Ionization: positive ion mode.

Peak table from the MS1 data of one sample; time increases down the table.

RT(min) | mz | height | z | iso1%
10.15 | 350.088 | 8.3e4 | - | -
10.15 | 431.072 | 5.6e4 | - | -
10.15 | 164.143 | 5.5e4 | - | -
10.15 | 506.014 | 5.3e4 | - | -
10.15 | 630.017 | 4.8e4 | - | -
10.17 | 315.058 | 9.9e4 | - | -
10.17 | 166.014 | 7.9e4 | - | -
10.17 | 213.160 | 7.5e4 | - | -
10.17 | 220.081 | 5.8e4 | - | -
10.20 | 205.082 | 3.6e5 | - | -
10.20 | 325.043 | 1.3e5 | - | -
10.20 | 97.028 | 4.7e4 | - | -
10.20 | 309.227 | 4.5e4 | - | -
10.20 | 209.077 | 4.4e4 | - | -
10.20 | 642.031 | 4.1e4 | - | -
10.22 | 296.064 | 2.0e5 | - | -
10.22 | 237.169 | 5.0e4 | - | -
10.22 | 335.058 | 5.0e4 | - | -
10.22 | 132.121 | 4.7e4 | - | -
10.22 | 384.094 | 4.6e4 | - | -
10.22 | 459.113 | 4.4e4 | - | -
10.22 | 163.079 | 4.3e4 | - | -
10.22 | 150.027 | 4.1e4 | - | -
10.22 | 165.051 | 4.1e4 | - | -
10.25 | 348.070 | 1.4e5 | - | -
10.25 | 249.119 | 5.3e4 | - | -
10.27 | 138.055 | 3.1e5 | - | -
10.27 | 323.108 | 2.6e5 | - | -
10.27 | 422.035 | 1.2e5 | - | -
10.27 | 405.009 | 1.1e5 | - | -
10.27 | 126.055 | 5.2e4 | - | -
10.27 | 896.860 | 4.5e4 | - | -
10.27 | 112.050 | 4.3e4 | - | -
10.30 | 184.066 | 3.4e5 | - | -
10.30 | 615.153 | 2.8e5 | 1 | 26
10.30 | 340.027 | 2.7e5 | - | -
10.30 | 625.114 | 2.3e5 | 1 | 22
10.30 | 260.053 | 2.3e5 | - | -
10.30 | 324.058 | 1.7e5 | - | -
10.30 | 755.139 | 7.4e4 | - | -
10.30 | 791.152 | 6.7e4 | - | -
10.30 | 537.166 | 5.6e4 | - | -
10.30 | 356.129 | 5.0e4 | - | -
10.30 | 394.078 | 4.2e4 | - | -
10.30 | 167.082 | 4.2e4 | - | -
10.30 | 176.055 | 4.1e4 | - | -
10.32 | 192.050 | 4.5e5 | - | -
10.32 | 630.070 | 4.4e5 | 1 | 24
10.32 | 338.119 | 1.6e5 | - | -
10.32 | 205.045 | 9.0e4 | - | -
10.32 | 168.065 | 6.1e4 | - | -
10.32 | 277.122 | 6.0e4 | - | -
10.32 | 646.043 | 5.0e4 | - | -
10.35 | 174.040 | 1.7e5 | - | -
10.35 | 652.052 | 1.2e5 | - | -
10.35 | 231.061 | 1.2e5 | - | -
10.35 | 460.110 | 1.1e5 | - | -
10.35 | 324.092 | 8.8e4 | - | -
10.35 | 320.060 | 5.5e4 | - | -
10.35 | 236.124 | 4.1e4 | - | -
10.35 | 147.092 | 4.0e4 | - | -
10.37 | 757.087 | 2.0e5 | 1 | 29
10.37 | 199.181 | 1.1e5 | - | -
10.37 | 360.113 | 1.1e5 | - | -
10.37 | 213.048 | 9.3e4 | - | -
10.37 | 148.067 | 8.5e4 | - | -
10.37 | 235.056 | 8.1e4 | - | -
10.37 | 233.059 | 6.8e4 | - | -
10.37 | 412.089 | 6.8e4 | - | -
10.37 | 347.167 | 6.6e4 | - | -
10.37 | 856.125 | 6.0e4 | - | -
10.37 | 325.076 | 4.2e4 | - | -
10.37 | 398.095 | 4.1e4 | - | -
10.37 | 410.073 | 4.0e4 | - | -
10.40 | 276.118 | 4.6e5 | - | -
10.40 | 233.027 | 3.2e5 | - | -
10.40 | 271.027 | 3.1e5 | - | -
10.40 | 233.076 | 1.9e5 | - | -
10.40 | 308.072 | 8.0e4 | - | -
10.40 | 417.044 | 6.6e4 | - | -
10.40 | 236.998 | 6.0e4 | - | -
10.40 | 128.071 | 5.9e4 | - | -
10.40 | 163.133 | 5.5e4 | - | -
10.40 | 233.065 | 4.5e4 | - | -
10.40 | 148.109 | 4.4e4 | - | -
10.40 | 263.013 | 4.3e4 | - | -
10.40 | 155.991 | 4.2e4 | - | -
10.42 | 251.041 | 4.1e5 | - | -
10.42 | 275.086 | 3.2e5 | 1 | 10
10.42 | 248.042 | 2.2e5 | - | -
10.42 | 365.068 | 1.7e5 | - | -
10.42 | 90.055 | 8.7e4 | - | -
10.42 | 250.044 | 7.0e4 | - | -
10.42 | 174.998 | 6.6e4 | - | -
10.42 | 424.089 | 6.4e4 | - | -
10.42 | 268.103 | 5.9e4 | - | -
10.42 | 428.083 | 5.4e4 | - | -
10.42 | 256.030 | 5.4e4 | - | -
10.42 | 441.103 | 4.8e4 | - | -
10.42 | 284.196 | 4.5e4 | - | -
